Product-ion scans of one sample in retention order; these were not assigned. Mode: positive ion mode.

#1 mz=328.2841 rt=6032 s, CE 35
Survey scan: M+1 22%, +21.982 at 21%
'95.0836': 3
'109.0730': 2
'110.8795': 3
'117.0191': 3
'129.0268': 3
'131.0499': 7
'133.8837': 3
'140.9662': 3
'145.0621': 4
'145.9544': 4
'155.1213': 8
'156.1095': 4
'213.1794': 5
'216.1380': 2
'227.1459': 3
'228.0760': 5
'234.0539': 2
'242.1575': 2
'249.1547': 4
'250.2205': 6
'282.2849': 33
'283.1750': 4
'284.0507': 3
'292.2551': 8
'297.2684': 3
'300.2650': 10
'309.3089': 19
'310.2968': 100

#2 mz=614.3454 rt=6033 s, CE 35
'221.1476': 6
'227.2690': 4
'265.2062': 7
'283.1684': 8
'284.2001': 5
'309.0352': 9
'315.1612': 5
'327.2087': 7
'335.3614': 5
'415.3076': 49
'467.4581': 5
'469.1761': 5
'509.3524': 11
'525.4521': 6
'550.3278': 7
'553.5219': 8
'554.6810': 4
'555.4623': 12
'567.3832': 16
'568.2980': 18
'569.3854': 10
'577.7318': 5
'578.6942': 4
'582.2054': 8
'586.6949': 4
'595.3925': 40
'596.4324': 49
'597.3939': 100

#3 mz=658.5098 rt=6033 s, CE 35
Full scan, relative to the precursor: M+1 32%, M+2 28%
'326.3953': 34
'327.3849': 24
'335.2408': 19
'346.3356': 8
'347.4019': 7
'371.2929': 20
'375.4025': 7
'376.2402': 12
'456.3895': 7
'457.2238': 7
'459.2690': 100
'531.3159': 9
'538.3001': 6
'547.3069': 10
'563.6105': 8
'567.7040': 7
'581.1667': 8
'599.8309': 13
'612.0895': 16
'612.6974': 13
'614.1848': 24
'615.8854': 10
'622.5340': 15
'626.3635': 10
'639.9398': 91
'640.7231': 30
'641.4780': 35
'643.6727': 10

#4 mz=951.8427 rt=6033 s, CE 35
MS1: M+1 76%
'431.1558': 9
'446.7673': 2
'449.5181': 4
'472.3648': 2
'583.2874': 2
'647.5182': 2
'680.2350': 2
'683.0948': 5
'697.5259': 28
'698.2230': 3
'701.3478': 11
'737.7470': 3
'831.3806': 3
'833.7682': 2
'837.5713': 2
'870.9445': 2
'878.8187': 2
'888.1520': 2
'890.6851': 2
'893.9026': 2
'905.6567': 2
'910.8372': 3
'913.4147': 3
'915.3538': 4
'933.2825': 9
'934.3130': 13
'935.3567': 19
'936.0505': 100

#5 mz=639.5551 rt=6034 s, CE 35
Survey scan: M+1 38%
'249.2389': 3
'254.8524': 5
'311.3495': 7
'313.1918': 4
'369.2768': 11
'371.2972': 25
'373.3464': 6
'387.1834': 9
'389.3062': 37
'391.3802': 5
'406.8670': 21
'411.1887': 3
'440.1707': 5
'449.5112': 3
'458.4272': 5
'512.1962': 3
'526.3167': 3
'553.1120': 4
'575.4455': 3
'579.3875': 4
'589.5769': 3
'592.6764': 2
'593.4288': 5
'607.2497': 8
'611.5591': 34
'620.5947': 19
'621.4998': 100
'622.3471': 7

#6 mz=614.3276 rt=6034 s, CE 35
'219.2172': 6
'221.0091': 6
'265.0507': 9
'271.0693': 4
'283.3264': 6
'309.0986': 5
'312.3795': 5
'327.0136': 4
'331.2263': 7
'352.8375': 4
'369.3117': 4
'397.3699': 4
'415.2754': 100
'479.0756': 5
'525.5234': 5
'532.8323': 6
'551.2666': 9
'554.5475': 4
'557.4294': 4
'567.5906': 23
'568.6910': 12
'569.4778': 7
'577.5307': 6
'578.4338': 8
'582.8842': 6
'595.3998': 41
'596.4510': 65
'597.3546': 97

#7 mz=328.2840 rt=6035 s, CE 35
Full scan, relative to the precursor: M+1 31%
'95.0078': 3
'123.1359': 3
'129.0181': 3
'130.0250': 3
'131.0882': 4
'140.9767': 2
'145.1594': 6
'146.1440': 3
'154.8882': 3
'169.1505': 1
'170.0723': 2
'183.8089': 2
'186.1667': 1
'213.1555': 2
'216.0983': 2
'228.2367': 6
'242.1536': 2
'249.1202': 5
'250.2928': 5
'268.3311': 5
'281.2198': 2
'282.3411': 28
'283.2934': 4
'286.1278': 4
'292.2582': 4
'299.2847': 6
'300.1426': 7
'310.3853': 100

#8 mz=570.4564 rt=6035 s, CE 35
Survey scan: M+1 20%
'177.1180': 2
'221.1375': 2
'265.2209': 3
'270.7763': 2
'287.1096': 2
'315.0450': 3
'327.3629': 2
'332.2996': 1
'353.1850': 2
'371.2524': 20
'413.7836': 1
'446.7353': 2
'454.4238': 1
'503.6672': 2
'506.3754': 1
'507.4179': 2
'510.3863': 2
'512.3685': 2
'513.5381': 2
'514.3974': 1
'524.4271': 4
'525.3113': 2
'533.9359': 2
'534.8919': 3
'539.2084': 2
'551.7324': 8
'552.5994': 17
'553.3002': 100

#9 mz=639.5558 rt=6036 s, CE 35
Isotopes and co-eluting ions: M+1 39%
'186.9722': 4
'253.2184': 4
'255.0493': 6
'311.3762': 8
'313.0963': 6
'327.2654': 6
'369.3046': 11
'371.3420': 23
'382.4682': 4
'387.2299': 12
'389.3459': 55
'406.2271': 9
'406.9498': 23
'429.8502': 7
'440.3406': 6
'458.3994': 4
'526.4125': 4
'553.2237': 4
'575.3085': 6
'580.7545': 4
'583.4576': 5
'593.2454': 11
'603.4722': 8
'607.3576': 4
'611.5633': 53
'620.9904': 70
'621.5994': 100
'622.5155': 11

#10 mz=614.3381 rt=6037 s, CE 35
'176.9883': 3
'220.9459': 5
'265.1112': 2
'283.0978': 4
'284.2776': 3
'307.2696': 3
'309.2281': 4
'326.8142': 5
'331.3205': 2
'333.2786': 3
'371.3038': 4
'397.2372': 2
'399.3750': 3
'415.2551': 100
'467.5045': 2
'509.3457': 2
'521.3616': 3
'550.4488': 4
'553.3525': 3
'557.6387': 2
'567.7149': 12
'577.3821': 3
'578.4697': 4
'579.2982': 3
'583.3183': 3
'595.5222': 22
'596.6185': 34
'597.4053': 59

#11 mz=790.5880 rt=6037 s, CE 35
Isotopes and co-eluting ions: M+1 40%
'265.1180': 2
'309.1234': 5
'315.0648': 1
'327.1768': 1
'329.0709': 1
'353.1597': 6
'397.2400': 3
'421.4803': 2
'459.2090': 1
'485.1303': 1
'503.2982': 4
'509.7377': 2
'547.2017': 4
'548.1818': 3
'552.0665': 1
'573.2938': 2
'591.2958': 100
'592.3333': 27
'629.4877': 1
'713.4601': 1
'717.6655': 1
'732.9588': 1
'744.9967': 3
'755.8768': 1
'759.7502': 2
'772.9163': 10
'773.5300': 26
'774.3301': 10

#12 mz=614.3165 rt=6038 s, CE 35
'221.1810': 3
'237.1428': 2
'265.1241': 5
'283.2026': 3
'309.0928': 3
'327.2430': 3
'347.2467': 2
'371.3282': 5
'397.2809': 3
'415.3353': 100
'425.2817': 2
'492.4687': 2
'509.3976': 4
'525.3141': 2
'551.6561': 3
'553.3815': 3
'555.2807': 3
'557.4293': 2
'567.5909': 6
'568.5236': 4
'578.5515': 2
'579.3431': 2
'581.7065': 2
'583.2983': 2
'594.9225': 2
'595.6370': 18
'596.7131': 19
'597.4568': 34

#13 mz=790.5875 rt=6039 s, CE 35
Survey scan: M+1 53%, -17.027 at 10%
'265.0530': 8
'309.1047': 5
'353.2134': 4
'363.4306': 2
'421.1906': 2
'441.1858': 7
'443.3743': 2
'459.2458': 2
'479.5297': 2
'485.5358': 2
'503.1896': 4
'504.4333': 1
'507.5516': 2
'547.2460': 11
'573.2011': 1
'591.3326': 100
'592.4055': 25
'595.8041': 2
'653.5298': 3
'689.2983': 5
'703.5894': 3
'727.6547': 2
'731.8185': 3
'745.1969': 2
'759.9514': 2
'772.8284': 13
'773.5599': 28
'774.3571': 11

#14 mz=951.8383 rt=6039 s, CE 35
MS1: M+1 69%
'377.6612': 2
'428.3649': 3
'431.1807': 13
'449.0988': 2
'464.3604': 3
'589.5649': 2
'609.7628': 2
'625.6662': 3
'639.8140': 2
'665.4012': 2
'669.9659': 3
'681.4879': 2
'683.3635': 5
'696.9931': 5
'697.7896': 23
'701.5515': 9
'768.7379': 3
'811.7701': 3
'816.3823': 3
'823.5748': 2
'833.8781': 2
'880.0398': 3
'891.6223': 3
'907.0469': 2
'915.5936': 3
'933.2508': 4
'934.0740': 7
'935.8112': 100

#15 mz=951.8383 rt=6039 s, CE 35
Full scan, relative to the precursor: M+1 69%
'431.0892': 9
'432.1032': 4
'433.0562': 2
'449.0128': 5
'465.2032': 2
'472.1479': 1
'579.3644': 1
'641.9317': 1
'681.5092': 2
'683.7888': 1
'697.6417': 20
'698.7479': 5
'701.5385': 13
'702.5443': 3
'743.4811': 2
'769.6036': 1
'831.4623': 3
'885.7025': 1
'892.5883': 2
'905.6508': 2
'916.1581': 2
'917.3222': 3
'922.6495': 1
'933.5245': 5
'934.4387': 5
'935.8854': 100
'936.8790': 28
'951.8412': 11

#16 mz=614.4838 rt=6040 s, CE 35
'177.1315': 2
'221.1170': 4
'223.1975': 1
'265.1051': 2
'283.1598': 1
'309.0771': 3
'327.3043': 4
'353.0960': 1
'371.3175': 4
'395.4410': 1
'397.1297': 3
'415.2273': 100
'465.1071': 1
'491.4333': 1
'509.3965': 1
'520.9221': 1
'525.5362': 1
'550.6157': 1
'553.3332': 1
'567.7729': 5
'568.9738': 2
'577.3556': 2
'578.5325': 2
'581.6794': 1
'583.6490': 1
'595.5832': 8
'596.4742': 10
'597.3747': 32

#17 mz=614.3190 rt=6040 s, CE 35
'177.1073': 2
'221.0270': 4
'239.1768': 1
'255.2551': 1
'265.2538': 2
'271.1749': 1
'283.2133': 2
'309.0546': 2
'327.3314': 4
'371.3813': 4
'397.3129': 2
'415.3279': 100
'441.2800': 2
'506.6660': 1
'509.2686': 3
'521.3185': 1
'539.3783': 2
'553.6722': 3
'567.6278': 6
'568.6348': 5
'569.5654': 2
'573.1066': 1
'577.7139': 2
'578.7445': 2
'581.3985': 1
'595.4958': 14
'596.5242': 19
'597.3810': 31

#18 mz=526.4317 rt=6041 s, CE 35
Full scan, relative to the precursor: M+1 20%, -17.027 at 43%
'243.2264': 1
'315.2211': 3
'327.2582': 10
'451.4771': 1
'463.3718': 2
'466.5359': 1
'477.1924': 1
'480.4888': 3
'484.6805': 1
'490.4063': 2
'491.4005': 1
'495.3834': 1
'507.7853': 4
'509.2963': 100

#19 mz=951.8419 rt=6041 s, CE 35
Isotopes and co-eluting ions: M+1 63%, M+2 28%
'329.0231': 1
'431.2054': 14
'433.1534': 2
'447.1360': 3
'449.1265': 5
'465.4194': 2
'471.9838': 1
'477.4196': 2
'567.6235': 2
'579.5173': 1
'669.6429': 2
'681.7564': 2
'683.2709': 6
'685.6653': 2
'689.3250': 1
'697.1827': 2
'697.8155': 17
'698.6569': 4
'700.9987': 4
'701.6912': 9
'831.5191': 2
'856.1628': 1
'916.6439': 3
'930.4905': 2
'933.9356': 5
'935.1053': 16
'935.8757': 100
'936.9313': 35

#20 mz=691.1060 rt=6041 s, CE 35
'327.3380': 11
'401.2151': 17
'429.2109': 11
'433.4819': 7
'437.3289': 10
'449.5107': 6
'518.4319': 6
'519.7407': 13
'527.2960': 24
'531.3576': 11
'533.1620': 7
'534.7242': 10
'542.6096': 6
'557.7479': 9
'561.7275': 7
'575.4507': 7
'584.3575': 7
'603.0220': 6
'627.6268': 7
'630.7111': 8
'633.6000': 11
'644.3347': 23
'645.5683': 17
'654.5827': 10
'655.2425': 7
'659.3587': 6
'672.6420': 100
'673.6014': 37

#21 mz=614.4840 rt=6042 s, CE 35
'177.2217': 1
'221.1316': 4
'265.1052': 3
'283.3334': 2
'307.3744': 2
'309.2432': 3
'327.2952': 4
'371.2861': 3
'397.3392': 1
'415.2542': 100
'479.2685': 1
'533.5298': 1
'553.5258': 1
'555.3249': 1
'567.5721': 4
'568.3516': 2
'569.2842': 1
'595.5738': 9
'596.5517': 20
'597.4521': 29

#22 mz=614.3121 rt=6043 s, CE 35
'221.1566': 4
'265.0315': 3
'282.2766': 2
'284.3430': 2
'309.0175': 3
'314.8961': 2
'327.3243': 4
'353.0148': 3
'371.3342': 4
'397.3436': 2
'415.2631': 100
'515.4775': 1
'525.2988': 2
'526.3432': 2
'550.3135': 1
'553.5851': 2
'554.7296': 1
'564.3664': 3
'567.5505': 9
'568.4492': 5
'569.4075': 2
'577.5215': 1
'578.5025': 1
'582.1949': 2
'583.2182': 1
'595.5366': 15
'596.6964': 18
'597.4323': 22

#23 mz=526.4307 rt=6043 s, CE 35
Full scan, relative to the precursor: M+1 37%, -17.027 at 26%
'177.0266': 3
'221.1630': 1
'271.1691': 2
'315.2217': 2
'327.2603': 9
'327.8654': 1
'480.4052': 3
'481.3813': 1
'482.3484': 1
'484.3154': 2
'485.0712': 1
'490.0959': 2
'494.8373': 1
'495.4937': 2
'509.1999': 100

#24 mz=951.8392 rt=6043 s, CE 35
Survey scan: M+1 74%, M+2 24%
'371.1451': 3
'431.1423': 14
'433.2634': 3
'447.4456': 4
'515.3257': 2
'549.4806': 3
'625.6445': 2
'628.9767': 2
'667.5706': 2
'683.5071': 2
'684.4965': 3
'697.6394': 23
'701.4446': 9
'797.9415': 4
'814.4586': 3
'818.5138': 4
'864.0303': 3
'871.7032': 3
'883.9173': 3
'891.8630': 3
'893.7469': 3
'906.0010': 6
'908.7581': 2
'915.8583': 2
'933.1804': 7
'934.3296': 15
'935.3447': 24
'935.9739': 100

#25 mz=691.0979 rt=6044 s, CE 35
'209.2163': 5
'327.2957': 12
'337.1746': 6
'353.3932': 4
'375.2772': 6
'397.1309': 4
'401.4034': 10
'448.1998': 6
'465.4496': 5
'503.5558': 5
'517.4885': 4
'523.1175': 5
'527.2585': 13
'532.3569': 4
'545.0338': 4
'557.6984': 12
'588.6067': 4
'630.3924': 6
'631.8686': 12
'633.5629': 4
'644.6480': 14
'645.4162': 6
'647.5938': 5
'654.6762': 7
'655.6396': 6
'668.0412': 6
'672.7963': 100
'673.6990': 8

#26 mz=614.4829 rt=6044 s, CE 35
'177.1555': 2
'221.0072': 3
'265.0799': 2
'283.1755': 2
'309.1043': 2
'327.3711': 4
'371.1728': 5
'397.2469': 1
'415.3152': 100
'509.6163': 1
'551.2935': 1
'554.4611': 1
'557.6509': 2
'564.3451': 1
'567.7250': 4
'568.6428': 2
'569.5206': 1
'577.7495': 2
'578.7200': 2
'582.4029': 2
'595.5057': 5
'596.4576': 10
'597.2870': 24

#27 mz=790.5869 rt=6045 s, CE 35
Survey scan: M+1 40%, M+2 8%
'237.2346': 2
'265.1312': 6
'286.3423': 2
'309.2178': 3
'419.1014': 3
'440.9479': 4
'476.4706': 2
'479.4371': 4
'485.3649': 6
'503.3702': 5
'507.9319': 2
'508.6150': 2
'519.3567': 2
'547.4337': 4
'591.2993': 100
'617.9942': 2
'673.5074': 3
'677.5239': 2
'730.3591': 6
'733.2134': 2
'734.8292': 3
'743.9024': 5
'745.7076': 4
'754.8062': 3
'759.4160': 3
'771.9391': 7
'772.8483': 22
'773.5076': 25

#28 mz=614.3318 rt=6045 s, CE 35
'176.9586': 2
'221.0362': 3
'265.2114': 2
'271.1748': 1
'309.0200': 3
'327.3234': 3
'353.3290': 1
'371.3915': 4
'383.4271': 1
'393.3535': 2
'397.3332': 2
'415.2534': 100
'509.5029': 2
'549.7067': 1
'550.6766': 1
'553.4758': 3
'557.4821': 2
'567.6332': 6
'568.6590': 2
'569.5938': 2
'570.2363': 2
'577.7330': 2
'578.5051': 2
'579.5173': 2
'582.8049': 1
'595.5693': 18
'596.4917': 13
'597.3474': 26

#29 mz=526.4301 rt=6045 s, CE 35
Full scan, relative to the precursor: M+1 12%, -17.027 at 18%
'177.1606': 1
'263.0601': 1
'271.0797': 1
'283.3463': 2
'295.2953': 1
'309.2687': 2
'315.2804': 3
'327.3051': 13
'380.2098': 1
'414.2673': 1
'421.3034': 2
'433.1035': 1
'459.2687': 1
'463.3522': 3
'465.2748': 2
'480.3048': 2
'481.3613': 2
'483.0624': 1
'484.5053': 2
'494.4672': 2
'495.4016': 2
'507.7097': 6
'508.7153': 19
'509.3763': 100

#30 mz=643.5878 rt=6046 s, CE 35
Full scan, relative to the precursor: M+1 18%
'264.8792': 7
'287.3508': 5
'309.2358': 7
'312.3382': 7
'315.2252': 5
'327.3063': 6
'371.1151': 5
'389.1865': 7
'391.4038': 4
'409.0637': 5
'415.2800': 100
'416.3511': 11
'434.2358': 5
'504.3550': 4
'561.4794': 6
'567.3992': 6
'575.8381': 6
'579.3430': 5
'585.6019': 6
'596.8027': 21
'597.5183': 13
'598.4833': 6
'607.1114': 8
'611.3207': 5
'624.5728': 15
'625.3084': 85
'626.3768': 12
'627.0019': 5

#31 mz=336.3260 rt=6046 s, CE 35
'109.1161': 2
'133.0309': 2
'135.1771': 2
'142.1695': 3
'149.1343': 2
'151.1827': 2
'156.1884': 3
'163.1575': 2
'170.1593': 2
'179.1714': 2
'184.1193': 3
'191.2085': 3
'198.1261': 3
'205.1521': 2
'207.0584': 3
'210.2368': 3
'212.1679': 3
'224.1812': 2
'226.1983': 4
'231.2617': 2
'235.2653': 3
'238.2140': 3
'254.2791': 6
'266.2313': 4
'295.0797': 2
'301.2744': 45
'318.2284': 9
'319.3319': 100

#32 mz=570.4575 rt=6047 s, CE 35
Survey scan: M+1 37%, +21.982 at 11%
'177.1275': 3
'195.1033': 1
'221.1567': 3
'265.2766': 2
'270.9869': 1
'283.1620': 3
'307.2419': 1
'309.1834': 1
'314.9910': 1
'327.1818': 3
'352.8337': 1
'371.2245': 100
'457.5368': 2
'471.1064': 1
'492.8926': 1
'510.5107': 1
'513.3962': 4
'514.2527': 2
'524.0873': 3
'525.3022': 3
'539.3549': 2
'551.4953': 7
'552.1050': 5
'552.7131': 18
'553.4455': 48

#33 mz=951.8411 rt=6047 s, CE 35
'326.8177': 3
'417.3350': 3
'431.3458': 10
'433.1781': 5
'449.2675': 2
'465.3717': 2
'679.3737': 2
'683.6025': 5
'697.5674': 21
'698.6382': 5
'701.7980': 5
'702.9648': 3
'743.7392': 3
'781.7653': 2
'782.7786': 2
'833.8453': 3
'838.4647': 3
'849.7918': 3
'852.0453': 4
'879.7512': 3
'891.8923': 4
'898.2004': 3
'905.7291': 8
'917.2852': 2
'932.9120': 7
'933.8891': 10
'934.7573': 7
'935.9018': 100

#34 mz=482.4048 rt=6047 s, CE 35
'283.2839': 4
'419.2068': 1
'421.3723': 1
'436.4129': 2
'437.3913': 2
'447.3375': 1
'451.3758': 3
'459.2289': 1
'464.6707': 14
'465.3935': 100

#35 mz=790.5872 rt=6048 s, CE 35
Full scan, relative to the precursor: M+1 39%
'265.3102': 6
'309.0898': 4
'353.2397': 4
'474.1818': 5
'477.4038': 6
'481.4398': 4
'485.3891': 4
'503.5000': 5
'507.4664': 9
'509.5549': 5
'547.3740': 4
'555.0422': 7
'561.5037': 4
'591.3713': 100
'602.6036': 4
'644.5348': 3
'658.2534': 3
'671.8921': 5
'675.9213': 4
'729.7150': 4
'731.4061': 4
'733.7447': 12
'745.0450': 9
'745.9177': 4
'755.7038': 4
'771.6346': 4
'772.7155': 18
'773.5180': 35

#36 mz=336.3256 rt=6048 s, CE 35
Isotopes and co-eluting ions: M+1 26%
'109.0623': 6
'121.1140': 5
'123.1008': 4
'135.0988': 5
'142.0707': 6
'149.1538': 7
'151.1330': 5
'163.1461': 4
'175.1537': 7
'184.1847': 7
'189.1846': 4
'198.1076': 6
'203.1212': 3
'205.1714': 5
'207.1352': 3
'210.1857': 4
'221.0914': 3
'223.2136': 4
'224.1972': 5
'226.2406': 8
'235.2955': 4
'238.2644': 8
'240.1660': 12
'252.3139': 9
'254.2814': 5
'277.3032': 5
'301.2948': 100
'318.8269': 63

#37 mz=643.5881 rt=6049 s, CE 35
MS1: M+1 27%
'221.0964': 5
'227.2639': 4
'237.1408': 5
'253.0479': 5
'265.1317': 5
'273.1501': 6
'283.3299': 11
'287.0878': 6
'327.0223': 6
'337.3232': 4
'371.2574': 18
'391.3268': 5
'415.3025': 100
'416.4215': 13
'433.0685': 10
'555.5258': 5
'557.8416': 5
'567.2101': 9
'571.4821': 5
'583.7129': 6
'585.6174': 10
'593.3428': 5
'596.6324': 8
'597.4754': 25
'599.7451': 6
'624.5124': 23
'625.3434': 85
'626.2230': 24

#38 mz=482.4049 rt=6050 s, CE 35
'283.1971': 5
'315.0447': 1
'436.2307': 1
'437.2949': 2
'446.2962': 1
'451.4282': 1
'463.5383': 3
'465.2391': 100

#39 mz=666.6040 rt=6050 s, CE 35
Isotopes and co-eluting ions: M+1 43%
'238.2217': 4
'317.2310': 3
'334.1158': 3
'339.8052': 9
'352.3525': 4
'387.2989': 7
'401.4468': 3
'413.7449': 7
'416.1524': 3
'435.4191': 3
'448.8935': 5
'484.5330': 4
'495.7617': 4
'523.5400': 3
'548.4199': 4
'592.6569': 5
'597.0633': 5
'607.2921': 8
'608.3804': 11
'610.6212': 3
'623.7320': 3
'630.4456': 6
'632.2681': 4
'637.6000': 6
'639.6833': 3
'648.5696': 100
'649.4833': 15
'650.1704': 8

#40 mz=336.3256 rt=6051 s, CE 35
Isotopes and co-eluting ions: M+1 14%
'108.9770': 3
'121.0625': 3
'123.0708': 2
'135.1236': 2
'142.0871': 2
'149.1100': 2
'156.1076': 3
'163.1088': 2
'165.1664': 2
'175.0735': 2
'177.1542': 2
'184.2196': 3
'189.0698': 2
'198.2483': 3
'205.1516': 2
'207.1642': 2
'210.2190': 3
'219.2068': 2
'221.0973': 3
'224.2079': 4
'226.1466': 5
'235.1539': 3
'238.2128': 2
'240.2664': 5
'254.2562': 4
'266.2874': 3
'301.3571': 49
'319.3203': 100

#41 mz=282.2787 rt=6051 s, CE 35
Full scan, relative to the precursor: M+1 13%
'95.0394': 5
'97.0641': 4
'106.9958': 3
'109.1147': 4
'111.0721': 3
'114.0700': 3
'121.0443': 3
'122.9902': 3
'128.0252': 3
'135.0370': 8
'137.0646': 3
'141.9988': 3
'149.1672': 9
'151.0748': 4
'153.1941': 3
'155.9374': 5
'163.0976': 11
'165.0041': 4
'170.1411': 3
'177.1870': 8
'184.1509': 4
'191.1576': 5
'198.0628': 4
'212.1986': 3
'226.2079': 4
'247.2410': 97
'264.3305': 6
'265.2234': 100

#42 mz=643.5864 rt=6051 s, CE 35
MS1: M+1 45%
'220.8494': 8
'287.2954': 6
'308.2581': 6
'331.2318': 8
'335.4099': 18
'371.1627': 7
'372.2129': 5
'389.4448': 6
'391.2693': 6
'392.1880': 6
'393.4236': 6
'409.4700': 6
'415.2518': 100
'416.3342': 10
'429.1370': 6
'433.2405': 11
'561.2889': 6
'567.5885': 8
'579.4031': 6
'583.5780': 5
'596.7607': 23
'597.4975': 21
'607.7869': 11
'613.6026': 5
'614.6445': 12
'624.7283': 44
'625.4958': 75
'626.2820': 25

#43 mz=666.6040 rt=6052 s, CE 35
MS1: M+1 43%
'285.3468': 6
'311.3324': 21
'353.2868': 6
'389.0115': 6
'407.3696': 11
'410.4198': 7
'429.3401': 10
'445.2757': 5
'465.3361': 7
'471.0399': 7
'481.3895': 18
'485.8943': 6
'509.8257': 5
'527.2598': 6
'561.7203': 7
'579.3871': 10
'580.8815': 5
'589.4451': 10
'597.3770': 16
'607.5742': 12
'609.6970': 20
'610.4748': 10
'621.4919': 24
'633.7827': 11
'639.3031': 7
'649.1078': 56
'649.7727': 100
'650.6382': 8

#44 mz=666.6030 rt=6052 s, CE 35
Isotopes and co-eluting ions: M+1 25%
'226.9980': 5
'296.3286': 14
'309.3237': 11
'311.2845': 24
'324.2806': 10
'369.0319': 6
'413.4847': 10
'414.8167': 13
'425.1823': 5
'428.8201': 6
'480.7689': 5
'495.4496': 7
'516.4858': 5
'519.3682': 6
'533.7227': 5
'556.1038': 6
'560.1633': 5
'560.9702': 6
'606.9352': 6
'607.9595': 6
'610.3218': 22
'619.2126': 5
'621.4190': 14
'622.5524': 5
'630.1568': 27
'648.5760': 100
'649.6636': 26
'650.8564': 10

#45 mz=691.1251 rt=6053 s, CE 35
'201.1753': 8
'376.2613': 9
'401.3222': 34
'463.5421': 8
'465.2186': 12
'474.3094': 10
'480.7480': 11
'494.5375': 8
'505.3174': 15
'516.4390': 10
'518.8673': 8
'527.3969': 16
'535.4727': 8
'577.7435': 9
'589.6500': 8
'626.7056': 15
'629.7260': 9
'630.5394': 18
'631.4989': 23
'632.3345': 10
'633.4966': 8
'644.7971': 12
'645.6276': 12
'654.5229': 9
'655.4478': 17
'667.4252': 8
'672.5684': 100
'673.3936': 85

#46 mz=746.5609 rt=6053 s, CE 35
'265.0562': 11
'377.4584': 7
'413.2256': 7
'422.3599': 5
'435.3845': 14
'478.8068': 7
'489.3604': 10
'493.4132': 9
'519.8755': 6
'529.5005': 9
'531.2612': 8
'547.4240': 64
'560.7601': 9
'572.5038': 7
'631.0101': 16
'648.8043': 8
'658.2943': 13
'668.8590': 5
'683.7388': 6
'686.2595': 17
'687.5529': 20
'688.4885': 6
'699.4658': 8
'710.1424': 9
'711.0093': 8
'727.8692': 42
'729.0364': 100
'729.8785': 10

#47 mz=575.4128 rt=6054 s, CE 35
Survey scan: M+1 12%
'221.1279': 2
'293.1885': 2
'295.2919': 3
'301.2131': 3
'327.1470': 2
'349.4224': 2
'393.2919': 100
'394.3184': 6
'403.1618': 3
'405.3294': 2
'430.7284': 2
'436.4828': 2
'447.3953': 2
'461.3863': 2
'487.4940': 2
'511.3500': 3
'513.6567': 2
'516.4030': 2
'517.4658': 5
'519.1968': 2
'525.2620': 2
'528.7037': 3
'529.4426': 5
'531.5076': 5
'539.5189': 3
'556.5891': 21
'557.4691': 31
'558.2041': 3

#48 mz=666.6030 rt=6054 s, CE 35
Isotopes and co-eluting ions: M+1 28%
'283.2541': 8
'311.3840': 21
'324.3768': 21
'325.3769': 11
'342.2501': 7
'400.4751': 8
'451.5215': 7
'454.2431': 8
'456.3317': 9
'464.9828': 8
'509.3278': 11
'515.3067': 8
'516.2929': 20
'530.4149': 11
'550.4058': 10
'561.3458': 10
'595.3034': 12
'607.6125': 10
'608.5840': 7
'609.4658': 20
'620.3939': 15
'621.6187': 33
'624.9285': 8
'630.3286': 7
'648.0769': 35
'648.8909': 100
'649.8331': 10
'651.4797': 21

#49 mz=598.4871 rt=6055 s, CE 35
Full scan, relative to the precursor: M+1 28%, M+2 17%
'177.0633': 8
'221.1024': 3
'237.2041': 4
'239.1077': 2
'264.8694': 5
'268.2115': 3
'283.2060': 5
'284.2525': 3
'307.1562': 2
'309.0927': 3
'313.9540': 2
'327.2254': 5
'353.1124': 3
'371.2522': 100
'493.3100': 4
'509.2921': 3
'534.4557': 4
'535.4522': 3
'538.2377': 5
'551.6058': 4
'552.4682': 4
'553.2821': 17
'561.4556': 3
'562.5679': 2
'567.2668': 6
'579.6245': 26
'580.5499': 23
'581.2922': 21

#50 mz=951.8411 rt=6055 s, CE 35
'431.0984': 6
'432.3247': 9
'433.3678': 6
'447.1424': 2
'448.0367': 2
'449.0976': 5
'465.1545': 2
'615.1998': 2
'645.5439': 3
'654.2818': 3
'671.4760': 2
'684.4158': 3
'697.2377': 5
'698.6424': 12
'700.0529': 5
'701.3316': 5
'702.4540': 9
'808.6922': 3
'832.1624': 2
'864.5364': 2
'889.8729': 3
'892.2280': 2
'893.9598': 3
'907.8056': 2
'934.8028': 3
'935.9882': 18
'936.8728': 100
'937.9197': 34

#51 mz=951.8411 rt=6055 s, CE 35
'313.2304': 2
'431.1718': 14
'432.2711': 3
'433.2704': 3
'447.2777': 4
'449.0991': 3
'465.1378': 2
'638.6069': 2
'658.6575': 2
'671.8307': 2
'681.3594': 2
'683.4960': 10
'697.0593': 5
'697.6786': 16
'698.7245': 7
'701.5102': 20
'831.4738': 5
'889.2911': 2
'893.9210': 2
'906.4285': 2
'907.5601': 2
'909.7979': 2
'917.5332': 2
'933.4839': 4
'934.3019': 7
'935.0808': 11
'935.8699': 100
'936.9737': 38

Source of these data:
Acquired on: LTQ-FT (Thermo Fisher Scientific)
Run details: a blank or control run
Data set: LC-MS analysis of parsley
